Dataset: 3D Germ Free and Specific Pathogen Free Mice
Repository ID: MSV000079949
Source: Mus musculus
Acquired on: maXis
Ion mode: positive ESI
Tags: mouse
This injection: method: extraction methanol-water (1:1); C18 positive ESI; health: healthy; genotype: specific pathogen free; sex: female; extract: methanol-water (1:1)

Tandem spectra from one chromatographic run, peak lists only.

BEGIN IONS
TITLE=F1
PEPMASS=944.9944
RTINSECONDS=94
79.8694 78
245.0921 65
253.0066 72
342.1614 39
351.2703 46
420.6592 72
485.0217 45
515.0221 47
566.8670 51
607.9468 58
649.9971 56
650.4380 71
675.0776 44
735.0140 53
736.7503 43
755.4335 46
787.7669 40
811.3797 46
844.9807 43
904.1940 42
941.3528 55
944.9985 100
END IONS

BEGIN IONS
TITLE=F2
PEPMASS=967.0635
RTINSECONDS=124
132.9818 11
154.0573 12
204.0274 11
250.0619 10
366.1024 18
431.0948 13
484.8288 10
502.8824 9
571.1959 13
583.3316 9
685.0301 13
759.3500 11
765.0025 11
771.3825 9
817.3923 11
832.9237 9
839.0966 11
841.2861 10
922.0110 100
922.2265 10
923.0217 25
924.0132 10
END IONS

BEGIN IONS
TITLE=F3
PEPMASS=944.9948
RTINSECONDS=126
205.0965 63
209.1128 65
279.1993 74
282.2067 52
445.8503 44
514.0075 65
532.9081 44
586.8665 54
603.1382 50
609.6486 56
645.6812 35
664.8079 47
672.2914 66
680.3145 67
720.5991 56
759.9914 47
763.9861 52
834.5542 40
848.7349 56
930.9160 41
942.5301 59
944.9893 100
END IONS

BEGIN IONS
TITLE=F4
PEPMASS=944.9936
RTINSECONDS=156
169.0488 22
174.0266 34
259.1300 21
340.2743 41
373.2422 22
421.1938 28
541.0017 24
569.0371 29
573.9269 32
584.8313 29
602.9582 22
653.4026 22
703.1508 33
713.9556 28
736.4542 23
744.9805 23
768.9728 35
784.0227 30
812.4452 40
857.4097 22
940.9632 23
944.9913 100
END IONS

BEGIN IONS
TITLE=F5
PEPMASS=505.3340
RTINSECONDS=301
86.0957 9
100.0489 9
102.0552 8
120.0602 9
122.1076 8
131.0861 10
132.0552 9
136.0820 8
143.0525 10
145.1020 11
185.1658 9
225.1024 11
225.1979 8
245.1544 8
256.1148 10
285.2707 9
329.6548 11
335.1272 9
353.2515 11
382.2516 8
393.2505 9
505.3323 100
END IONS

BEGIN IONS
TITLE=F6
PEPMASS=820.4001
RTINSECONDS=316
146.1215 14
147.1204 14
218.1396 16
344.2903 16
346.2035 14
355.2614 31
356.1568 18
373.1232 14
373.1879 18
373.2739 100
374.2771 37
380.1946 14
391.2831 98
392.2862 65
413.1710 19
413.2618 15
422.2878 14
431.2874 15
638.7903 16
642.3574 15
724.8749 17
818.3441 16
END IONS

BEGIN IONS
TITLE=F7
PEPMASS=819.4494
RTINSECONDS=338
121.0882 13
136.1153 13
142.9478 15
143.1189 13
209.0725 12
212.1419 12
222.1179 12
230.1557 12
261.1592 12
327.1941 14
331.1143 12
338.0883 13
401.2253 12
493.2735 13
497.3081 12
498.1640 12
500.3004 12
520.2682 13
644.6864 13
684.4164 13
701.3379 12
819.4460 100
END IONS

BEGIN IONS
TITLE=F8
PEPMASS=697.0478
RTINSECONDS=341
78.9784 15
86.1002 16
158.0779 12
214.1587 14
242.1514 24
246.1598 13
302.1274 16
385.2072 17
388.1975 22
391.2309 12
431.2365 16
458.2635 12
466.7578 14
484.2667 23
485.2712 15
488.2534 100
489.2584 20
559.2933 47
560.2969 18
647.3353 20
648.3346 13
672.3865 41
END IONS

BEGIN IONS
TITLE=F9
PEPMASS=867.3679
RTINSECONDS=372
104.1070 20
130.9973 9
177.1187 9
183.1480 10
245.1077 9
358.1627 9
377.2119 11
405.2212 9
426.2387 9
437.1928 14
453.1655 100
454.1712 15
454.2063 11
468.3050 12
490.2926 9
491.3287 11
502.2233 9
555.7996 11
662.3605 11
694.0034 10
718.3013 9
829.9896 10
END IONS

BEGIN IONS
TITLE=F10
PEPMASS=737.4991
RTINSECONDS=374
107.0488 12
136.0597 17
157.1340 13
186.0865 13
215.1424 12
228.9360 13
229.1556 13
267.1685 14
319.1966 13
372.1060 17
380.9467 13
383.0641 15
396.2519 14
417.2292 16
437.1947 28
438.1946 16
445.2672 13
549.2672 14
573.2838 13
615.2519 12
692.1663 13
737.5011 100
END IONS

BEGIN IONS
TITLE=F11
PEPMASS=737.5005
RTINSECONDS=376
101.1095 13
104.1117 13
145.0039 12
226.1655 13
238.9722 12
255.0693 12
270.1826 12
279.2361 12
288.1047 13
291.0137 12
299.2572 12
336.1870 12
340.1642 12
383.1927 12
403.0195 12
407.2085 13
493.3622 14
556.2966 14
587.4107 13
597.2704 12
657.0254 12
737.4987 100
END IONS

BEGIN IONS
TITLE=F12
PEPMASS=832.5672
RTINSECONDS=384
136.0713 7
199.1842 7
216.0616 10
268.2614 11
299.2570 53
300.2599 10
315.2102 9
357.2730 8
422.2653 37
423.2665 10
425.2788 7
437.1880 50
437.3105 7
437.3955 8
438.1936 17
439.1960 9
440.2758 100
440.3501 9
441.2850 22
516.3055 8
523.2879 11
561.3620 7
END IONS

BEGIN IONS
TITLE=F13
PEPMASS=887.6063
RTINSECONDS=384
91.0548 3
104.1078 8
184.0731 8
195.0059 3
357.2733 4
410.3311 3
415.2820 6
464.2828 3
468.4899 3
473.3211 4
476.3134 6
482.6649 3
488.9302 3
491.2773 3
494.0157 3
494.3237 85
494.4109 3
495.3096 100
496.2479 4
496.3141 28
497.3198 9
825.5743 3
END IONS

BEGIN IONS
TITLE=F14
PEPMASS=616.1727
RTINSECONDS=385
104.1075 12
127.0394 12
140.0706 20
180.1314 12
187.1647 12
194.0889 12
211.0202 12
239.1781 12
268.2289 11
315.2209 11
349.0646 11
413.1749 12
437.2876 11
468.2104 11
468.2617 11
505.2929 14
507.1952 17
516.3027 11
523.2927 14
557.1590 29
568.3638 11
616.1763 100
END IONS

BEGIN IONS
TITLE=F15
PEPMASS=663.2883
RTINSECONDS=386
95.0876 9
107.0858 8
109.1059 11
120.0820 8
123.1179 8
137.0912 10
155.0094 41
175.1244 10
185.0793 9
195.1344 9
212.0437 9
243.2099 17
259.2003 8
292.1541 9
292.8681 12
323.0831 8
337.2716 100
338.2733 28
339.2771 10
448.2126 8
449.2780 8
534.2259 9
END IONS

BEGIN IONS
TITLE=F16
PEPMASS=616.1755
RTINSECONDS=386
99.0434 10
130.9974 9
133.9418 9
161.0660 8
184.0746 10
184.7981 9
213.1218 9
227.1260 9
271.1145 8
279.2161 11
328.1083 10
413.3405 10
420.6919 10
457.2277 16
458.2292 14
498.1452 14
543.1536 9
557.1624 50
558.1712 11
613.4438 8
614.1838 9
616.1766 100
END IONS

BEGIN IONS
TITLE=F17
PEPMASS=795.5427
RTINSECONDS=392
86.0976 14
103.0536 16
133.0897 13
183.1427 17
199.0609 15
262.1787 17
306.1186 14
332.0992 14
340.1495 15
376.0586 15
383.2160 14
390.9871 14
414.3071 19
437.2003 14
444.2529 13
484.2386 14
537.3182 15
566.3110 14
567.3123 15
617.3890 16
784.4511 14
795.5400 100
END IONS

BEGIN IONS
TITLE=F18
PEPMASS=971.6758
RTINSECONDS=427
104.1072 13
341.1252 8
365.2966 9
397.3645 8
443.2560 10
446.2996 11
464.3148 20
465.3160 12
494.4265 9
506.3571 44
507.3605 24
508.0220 10
508.2751 37
508.3750 100
509.2819 8
509.3779 31
510.2896 8
510.3529 47
511.3627 14
532.3369 12
540.2663 11
571.3625 11
END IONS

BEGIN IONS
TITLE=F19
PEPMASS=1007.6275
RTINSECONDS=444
303.3770 6
341.3049 44
421.2727 6
461.2502 6
464.3130 18
465.3138 8
466.3254 7
479.9088 6
482.3232 100
482.3819 10
483.3231 30
503.5159 6
504.3039 16
518.1305 6
524.3719 18
525.3730 8
526.2930 25
527.2849 13
528.2826 6
570.2655 7
663.8550 7
920.6160 8
END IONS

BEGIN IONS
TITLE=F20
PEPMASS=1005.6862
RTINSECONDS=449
104.1090 15
151.9747 7
299.1389 6
420.8060 5
482.3251 6
502.3033 6
503.2795 6
506.3612 10
518.5740 5
519.4480 6
524.3720 100
525.3745 30
526.3807 5
543.3387 6
546.3510 29
546.4286 7
547.3582 18
548.3405 5
562.4788 6
605.2897 7
638.2524 6
805.9926 7
END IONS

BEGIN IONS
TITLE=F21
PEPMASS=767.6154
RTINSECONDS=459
175.1006 5
192.1552 4
243.9420 5
275.0663 5
294.3083 7
305.1697 4
313.0892 5
321.1636 4
321.2401 10
323.2557 100
324.2580 17
325.2336 11
325.2558 8
379.2415 4
448.3215 5
456.3249 5
466.3290 22
467.3460 22
468.3525 9
469.2265 8
469.3254 6
765.4018 7
END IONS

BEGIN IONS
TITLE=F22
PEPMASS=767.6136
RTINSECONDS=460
155.0829 8
164.9369 9
237.1287 9
295.1720 9
307.1765 9
321.2383 11
322.2438 15
323.2562 100
324.1199 9
324.2565 22
325.2407 11
345.2347 10
346.2956 8
385.3678 10
408.2253 8
463.1740 8
465.3137 8
466.3286 17
467.3465 53
468.3558 10
469.2298 16
470.2386 10
END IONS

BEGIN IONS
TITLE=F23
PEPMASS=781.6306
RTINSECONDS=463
115.0793 5
129.9800 5
166.1176 5
179.0790 6
198.9429 7
321.2385 70
322.2466 19
323.2543 100
324.2596 34
325.2509 5
326.2527 6
342.0032 6
481.3653 21
481.4209 6
482.2587 5
499.3804 6
554.2351 5
555.3588 5
653.3312 5
777.5319 6
778.5300 7
779.5288 5
END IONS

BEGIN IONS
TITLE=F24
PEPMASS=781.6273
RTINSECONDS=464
120.0797 8
151.1133 8
162.0614 9
184.0664 8
232.2806 8
285.0422 7
321.1681 8
321.2381 100
321.2938 9
322.2420 26
323.2568 43
324.2601 18
325.2472 7
326.2419 7
423.3557 12
481.3625 23
667.9482 7
751.4719 8
777.5344 11
777.7670 7
778.5450 11
779.4033 8
END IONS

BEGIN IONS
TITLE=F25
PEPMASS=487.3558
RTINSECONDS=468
93.0669 100
127.0169 94
147.0166 72
176.9070 65
179.1056 76
187.0395 85
190.0364 85
215.1900 74
230.0742 69
244.1344 69
245.2196 91
255.2596 69
260.1675 62
273.2132 75
279.2259 71
321.2668 69
376.9184 65
401.2612 85
437.1917 63
447.2281 60
484.1595 65
485.3456 65
END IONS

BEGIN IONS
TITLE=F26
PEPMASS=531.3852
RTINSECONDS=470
81.0695 8
104.1055 8
104.9978 9
121.1013 8
144.0287 10
158.9035 8
184.0744 8
204.9739 8
209.1961 7
224.0982 7
237.9926 7
283.2628 9
345.2420 8
381.1093 11
384.2046 10
391.2422 10
433.1939 9
443.2808 10
481.2637 8
504.7116 8
508.3085 8
531.3846 100
END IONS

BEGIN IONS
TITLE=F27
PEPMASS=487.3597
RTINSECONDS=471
93.0727 12
105.9860 9
140.0700 9
164.9438 12
187.0314 12
193.1124 9
216.1913 10
256.2992 11
260.1194 10
266.1784 10
275.0431 9
303.0827 9
321.2169 9
328.0253 9
366.7760 10
367.0844 8
405.2250 9
405.3130 12
441.3412 10
443.2392 9
449.2693 11
487.3596 100
END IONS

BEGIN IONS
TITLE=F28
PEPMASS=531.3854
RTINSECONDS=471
96.0182 13
115.0217 16
155.0137 15
156.0822 13
196.8987 14
197.7867 11
227.1798 11
240.1011 14
251.0311 12
271.1111 10
341.2941 13
342.3011 14
343.2763 16
383.2625 13
386.3273 11
404.1533 10
405.3571 11
421.2382 14
440.6775 12
450.0448 11
528.2925 11
531.3807 100
END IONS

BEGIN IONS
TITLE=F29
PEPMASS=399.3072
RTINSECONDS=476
86.1049 12
149.1332 10
163.1159 9
171.1149 10
181.0985 10
183.1211 8
193.1319 8
203.1058 10
246.1545 12
267.1491 8
281.1592 9
283.2563 9
296.3055 9
297.2248 9
324.3420 8
331.2339 10
332.3310 12
339.2592 11
341.2208 8
351.1512 8
379.3035 8
399.3094 100
END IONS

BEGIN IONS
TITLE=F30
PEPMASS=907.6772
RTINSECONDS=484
184.0691 5
337.2702 4
341.2942 4
398.1733 4
404.4612 4
465.1999 4
465.3322 100
465.4572 6
466.0706 4
466.3379 37
467.3471 22
467.9866 4
468.3540 8
469.8289 6
483.3345 6
484.3618 5
496.2183 4
503.3820 4
528.9874 4
644.1365 4
766.5762 4
844.9402 4
END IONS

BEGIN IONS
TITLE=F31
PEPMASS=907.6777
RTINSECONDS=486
69.0959 10
164.9237 11
174.1314 10
244.1563 11
259.1363 10
313.2758 9
339.2828 20
461.2256 13
465.3325 100
465.4445 9
466.3301 65
467.3428 12
483.3535 18
484.8336 11
507.3656 9
509.2731 9
548.1359 13
669.0640 11
683.1435 9
683.3825 9
848.0811 11
878.4858 9
END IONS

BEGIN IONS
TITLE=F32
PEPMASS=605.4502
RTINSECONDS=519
110.8916 4
132.1076 4
143.0096 4
184.0728 4
208.1280 4
268.3036 4
276.2213 4
294.7863 5
325.1192 6
325.2113 100
325.2654 9
326.2146 20
327.2226 11
362.6609 4
456.2567 4
461.3448 5
463.2896 4
563.3389 4
603.3188 5
603.4390 6
603.5386 4
603.5923 5
END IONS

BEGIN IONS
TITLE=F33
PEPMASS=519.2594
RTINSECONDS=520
106.0638 12
179.1749 12
184.0806 10
191.1727 12
196.1213 12
236.2114 11
242.2807 11
243.2098 11
249.0540 10
283.0656 9
313.2721 12
327.1439 10
363.0434 10
363.1874 12
368.7966 13
375.2686 10
380.8613 13
381.3192 10
389.1613 10
441.3372 9
459.2526 12
519.2578 100
END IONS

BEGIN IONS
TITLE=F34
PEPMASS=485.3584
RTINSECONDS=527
133.0300 6
137.1354 10
160.0458 7
163.1539 8
165.0919 6
175.1427 7
177.1636 15
184.8872 7
201.1726 7
203.1992 6
241.1927 8
275.2442 6
310.3131 6
321.0780 6
343.2174 7
345.2016 6
409.3933 7
410.4155 8
451.2391 7
465.4785 6
483.2851 6
485.3612 100
END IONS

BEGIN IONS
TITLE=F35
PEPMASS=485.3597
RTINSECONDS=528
84.0459 19
95.0875 13
117.9567 11
175.0401 15
175.1505 9
186.1217 19
191.8493 15
225.0546 12
227.8934 10
237.1257 11
239.0857 12
291.0744 14
294.0938 11
295.2198 11
313.2544 14
330.2540 15
363.8278 11
421.2708 11
467.3330 10
470.3632 10
483.3463 10
485.3595 100
END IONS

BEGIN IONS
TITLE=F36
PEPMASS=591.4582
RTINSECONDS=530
100.0210 8
149.0967 9
183.0591 9
184.0679 8
195.1369 8
227.2097 8
293.2053 26
294.1278 8
303.1103 7
310.3134 7
321.2417 21
373.1764 8
417.9196 7
427.3594 8
440.1559 8
455.2423 9
461.3702 8
538.6317 10
588.3643 7
589.3899 8
589.5103 8
591.4594 100
END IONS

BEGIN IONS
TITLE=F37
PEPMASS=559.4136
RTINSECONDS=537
113.0011 16
140.0723 15
171.0680 11
175.0742 13
185.9645 12
213.1101 15
214.1764 11
223.0669 11
225.0545 10
227.0510 14
232.1261 13
234.9086 15
235.2408 12
319.3030 12
358.0760 11
397.0990 12
406.0697 11
431.2889 15
449.9857 14
496.2757 11
525.3542 17
559.4190 100
END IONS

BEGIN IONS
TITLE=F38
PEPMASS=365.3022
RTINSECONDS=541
91.0548 47
100.9676 38
108.0878 38
137.1307 50
158.1028 43
163.1260 34
168.0782 39
179.0790 36
181.1064 46
183.0430 41
184.9764 50
194.0777 51
200.9950 37
216.1154 33
229.1977 34
263.2321 41
319.8361 36
323.1651 34
324.3307 92
363.2555 33
363.2926 38
365.3041 100
END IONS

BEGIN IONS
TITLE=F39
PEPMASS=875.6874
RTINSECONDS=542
184.0719 37
186.0781 11
290.7219 11
320.6650 13
411.3826 11
434.3100 10
449.3390 95
449.4053 12
450.3370 36
451.3491 11
461.4644 11
465.3199 11
467.3473 100
468.3521 24
469.3450 15
485.3587 11
507.8383 11
543.2830 10
597.4059 12
619.2005 13
872.7218 15
873.6844 20
END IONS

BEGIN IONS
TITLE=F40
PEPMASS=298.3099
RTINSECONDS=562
54.0589 6
83.8875 7
88.0731 4
93.0880 6
94.0745 10
95.0914 10
100.0748 7
102.0935 6
107.0488 5
113.0561 8
116.1102 8
130.1248 5
156.1741 7
160.0886 4
185.0440 4
185.1035 6
186.1245 8
186.1788 6
200.2039 4
280.2981 4
281.1325 5
298.3079 100
END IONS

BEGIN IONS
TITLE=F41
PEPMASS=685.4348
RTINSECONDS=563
87.0445 12
113.0540 11
131.0415 11
193.1456 13
201.0893 11
215.1492 11
249.1512 11
256.0702 14
373.2343 11
391.3076 16
423.3339 13
429.2768 12
447.3039 11
498.2485 12
559.4228 11
598.4511 13
631.2010 15
631.3959 11
665.4796 11
682.4524 15
683.4550 15
685.4364 100
END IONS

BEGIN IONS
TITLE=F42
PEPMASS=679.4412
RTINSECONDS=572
139.1117 18
185.1440 16
211.0749 16
319.1822 14
323.1793 16
326.2993 14
341.1911 19
439.2014 21
448.7131 14
483.3854 14
495.2700 47
506.3379 14
551.3263 38
607.3953 21
608.3957 42
663.4486 48
664.3925 14
664.4459 17
677.3361 22
677.4100 29
677.4722 15
679.4352 100
END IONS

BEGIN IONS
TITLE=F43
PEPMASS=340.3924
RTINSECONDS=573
81.0730 14
96.0864 7
97.0984 8
108.0506 12
121.1013 9
184.1634 8
199.8720 7
261.2619 5
267.8185 10
271.1077 5
275.0100 7
282.2767 10
284.2941 6
296.3043 7
314.0922 5
314.3494 7
317.1257 5
336.7773 8
337.2918 7
338.3989 11
340.3910 100
END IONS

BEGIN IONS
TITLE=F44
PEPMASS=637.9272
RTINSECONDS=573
87.0459 75
133.0850 40
133.1102 52
134.1166 36
146.0853 36
176.8963 37
188.1012 36
200.1207 45
203.1297 100
243.1600 40
287.1771 44
301.2097 42
310.9821 34
374.2408 36
387.2380 39
395.2630 50
447.1816 34
510.3856 54
533.9959 35
562.2662 37
629.4538 33
635.2673 33
END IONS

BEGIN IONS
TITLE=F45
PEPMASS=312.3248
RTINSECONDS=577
80.9782 4
100.0735 7
103.0919 4
107.0837 3
111.0822 4
116.1067 7
130.1245 4
149.0676 5
167.0824 4
185.0359 3
215.0442 3
226.2490 5
241.2885 5
268.0985 3
268.1701 4
271.1668 4
271.2879 4
284.2906 9
293.2797 4
309.2950 5
310.3165 4
312.3235 100
END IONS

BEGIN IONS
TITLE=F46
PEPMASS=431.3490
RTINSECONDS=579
97.1062 14
123.1133 17
124.9375 15
135.1149 13
136.0782 12
137.0934 12
165.0892 12
167.1054 14
171.0107 22
190.1323 16
194.9981 13
198.9877 18
213.2377 17
223.2034 14
249.2138 13
257.1494 15
281.1156 13
373.2476 13
416.3686 13
429.2791 16
429.3213 24
431.3477 100
END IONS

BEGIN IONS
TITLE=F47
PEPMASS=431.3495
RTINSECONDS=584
95.0875 14
97.1083 13
121.0992 11
164.9464 15
165.1328 16
173.9897 11
174.1418 16
175.1506 12
182.0011 12
195.0039 11
198.9950 15
213.0116 12
219.1859 11
241.1311 14
259.2354 11
281.1092 11
303.1555 13
311.2874 16
321.1921 12
351.2704 14
429.3252 26
431.3486 100
END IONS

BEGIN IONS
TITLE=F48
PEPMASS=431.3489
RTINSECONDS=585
102.0893 11
108.0899 11
110.9545 9
119.0852 9
151.8497 11
163.1159 12
164.9898 10
180.9699 9
197.9769 9
210.9971 13
214.0049 8
215.1288 8
232.9993 10
234.0290 9
290.2578 10
321.0888 10
365.2094 9
393.4002 10
429.1122 11
429.2844 17
429.3350 13
431.3465 100
END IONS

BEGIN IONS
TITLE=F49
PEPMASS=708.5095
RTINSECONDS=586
180.8765 10
205.1193 10
222.1565 10
308.2053 12
375.3215 12
439.2037 14
493.2031 10
495.2646 26
496.2682 19
551.3262 100
552.3302 33
565.5190 10
607.3890 81
608.3920 60
662.4372 10
663.4550 89
663.5397 16
664.4538 70
665.4587 18
704.9912 10
705.5007 11
705.5398 14
END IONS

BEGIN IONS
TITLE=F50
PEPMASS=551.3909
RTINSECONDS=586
121.1014 10
133.0851 9
137.0656 13
146.0302 10
151.1060 11
166.0972 13
169.0901 10
173.1674 11
180.1340 12
201.1416 13
210.1173 10
211.0952 11
212.2000 10
238.1830 13
239.1811 10
240.0673 11
279.2061 11
450.3065 11
548.8015 13
549.3864 10
549.4553 16
551.3895 100
END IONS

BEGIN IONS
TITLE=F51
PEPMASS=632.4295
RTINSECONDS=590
157.1256 100
177.1213 47
215.1754 60
237.1624 46
242.2842 80
254.8183 44
277.1405 53
284.1033 67
296.1941 52
332.2221 47
373.0921 47
387.3165 42
413.2757 50
431.2064 51
461.3406 54
463.4051 47
467.2085 52
485.3062 43
496.3246 51
566.3558 45
586.4470 46
629.4647 58
END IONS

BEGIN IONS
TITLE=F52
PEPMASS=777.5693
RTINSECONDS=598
131.0725 11
151.1452 11
175.1325 10
185.0800 11
189.0787 10
206.1370 11
215.1429 10
233.9348 10
251.1383 11
306.0455 10
389.2949 9
401.2775 11
413.3349 10
439.1810 11
454.8358 10
543.3715 11
551.3304 14
611.0831 11
611.3730 11
663.4421 14
665.4390 9
777.5703 100
END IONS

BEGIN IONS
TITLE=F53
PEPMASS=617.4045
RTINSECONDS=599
108.0900 15
115.0709 12
117.0889 30
118.0885 12
141.0977 12
157.1265 33
177.1130 13
177.1425 17
178.1573 11
221.1356 18
236.1565 13
252.0685 12
324.8041 13
429.2812 20
447.3419 13
447.3755 12
595.6392 11
614.3995 15
615.4417 41
615.5235 18
615.5670 16
617.4046 100
END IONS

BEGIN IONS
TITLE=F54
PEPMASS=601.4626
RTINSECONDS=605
67.8851 6
105.0345 5
193.1980 5
197.0939 5
197.1162 5
205.1191 5
221.0821 5
247.0876 5
265.1156 6
266.2918 6
404.9648 5
433.3730 9
437.1292 5
453.3526 5
455.9466 6
459.7833 5
461.4044 6
593.6510 5
599.3776 5
599.4464 6
599.9008 5
601.4639 100
END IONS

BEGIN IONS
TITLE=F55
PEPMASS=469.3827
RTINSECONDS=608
95.0855 9
101.0694 7
121.0991 7
135.1199 8
146.9901 6
163.1462 11
165.1250 8
179.1827 8
206.1967 9
233.1963 8
282.1498 7
283.2628 7
326.2993 10
340.3178 7
421.1687 7
429.3012 8
431.3796 8
446.2489 9
467.3071 6
467.3439 7
467.5357 8
469.3863 100
END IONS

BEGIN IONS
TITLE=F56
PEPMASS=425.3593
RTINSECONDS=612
87.8922 7
97.0632 5
108.0424 6
109.1002 10
111.0780 6
149.1283 7
150.0229 5
152.1462 5
164.9846 5
167.1183 6
167.1466 6
184.8871 5
191.1808 7
209.9962 6
249.2264 5
253.1488 5
256.1178 5
282.0664 5
366.4220 7
394.2086 5
423.3255 5
425.3581 100
END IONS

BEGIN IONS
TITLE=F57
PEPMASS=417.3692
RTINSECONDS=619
119.0820 16
122.0307 22
122.9878 17
146.9107 14
149.0233 100
150.0338 17
183.0942 17
184.0746 14
233.2178 19
247.0660 16
293.1402 12
319.2961 15
322.3831 15
325.1874 15
329.3950 13
330.7637 18
347.2101 13
352.9825 14
415.2261 26
415.2989 14
415.3541 15
417.3662 45
END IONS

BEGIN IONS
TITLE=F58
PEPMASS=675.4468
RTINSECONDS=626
175.1325 18
186.1241 19
200.1196 20
203.1313 19
206.1420 39
216.1710 19
233.1753 16
247.8893 16
250.1658 16
273.1991 16
291.2137 28
293.7021 20
322.2368 25
329.1894 19
345.1685 16
349.1797 18
457.2723 16
505.3022 17
507.1266 19
653.1483 16
673.3900 16
675.4492 100
END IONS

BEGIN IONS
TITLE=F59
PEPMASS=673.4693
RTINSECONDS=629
87.0463 38
137.1027 43
157.1217 100
178.1173 47
206.1422 43
210.8814 39
233.1781 37
237.1041 37
255.1515 37
261.2137 43
264.1823 55
273.2112 34
279.1726 35
301.1373 43
337.2736 33
357.2939 36
378.0150 33
500.3402 34
501.1498 35
546.3171 36
607.3240 34
669.9380 46
END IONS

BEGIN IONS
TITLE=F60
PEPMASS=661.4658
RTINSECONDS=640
89.0553 12
117.0840 13
133.0897 11
190.9007 11
195.0967 11
197.0774 18
209.1072 13
250.9714 11
286.9855 12
313.1983 13
330.9192 14
335.1162 12
383.2393 18
405.2292 23
467.3811 11
489.3478 16
519.3983 12
551.3331 12
610.8668 14
643.3550 11
658.5129 27
661.4628 100
END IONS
